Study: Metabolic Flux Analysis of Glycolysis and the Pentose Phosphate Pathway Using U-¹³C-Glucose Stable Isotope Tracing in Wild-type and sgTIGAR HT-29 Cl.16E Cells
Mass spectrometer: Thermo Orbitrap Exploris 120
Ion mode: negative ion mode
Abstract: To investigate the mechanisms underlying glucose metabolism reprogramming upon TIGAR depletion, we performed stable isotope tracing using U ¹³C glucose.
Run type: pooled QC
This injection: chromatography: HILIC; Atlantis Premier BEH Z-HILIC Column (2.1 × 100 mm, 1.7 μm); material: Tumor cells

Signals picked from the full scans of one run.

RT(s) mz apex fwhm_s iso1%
395 580.0194 3.0e5 2 45
395 569.0286 4.1e5 3 48
395 886.0967 3.7e5 2 56
395 800.0202 3.3e5 2 51
396 554.1230 6.5e5 3 21
396 875.1065 4.3e5 5 71
396 558.0368 1.4e6 4 49
396 864.1149 4.9e5 5 74
397 611.1440 1.6e8 4 26
397 482.1015 5.0e5 5 -
398 633.1259 8.2e6 6 26
398 649.0999 7.7e5 6 33
400 667.0636 3.2e6 4 31
400 655.1079 2.5e6 4 25
400 689.0453 4.6e5 3 33
401 442.0166 1.8e6 5 11
401 677.0897 1.0e6 4 27
401 671.0841 3.2e5 4 46
404 773.1967 3.8e5 6 32
406 726.9752 3.9e5 6 -
407 579.0266 2.7e7 4 18
407 601.0086 3.6e6 5 19
407 622.9904 2.5e6 5 18
407 402.9945 1.6e6 4 10
407 644.9723 7.7e5 5 19
407 611.9991 4.8e5 4 38
407 638.9642 4.1e5 5 20
407 639.1390 3.8e5 4 27
407 742.9495 3.2e5 5 21
410 472.9766 2.2e6 7 10
410 393.0103 3.4e5 7 10
410 494.9585 4.5e5 7 -
410 494.9455 4.1e5 7 30
410 516.9398 3.5e5 7 7
453 481.9774 1.5e6 22 11
453 525.9423 3.8e5 23 10
454 503.9597 5.8e5 24 11
454 563.9680 3.4e5 27 -
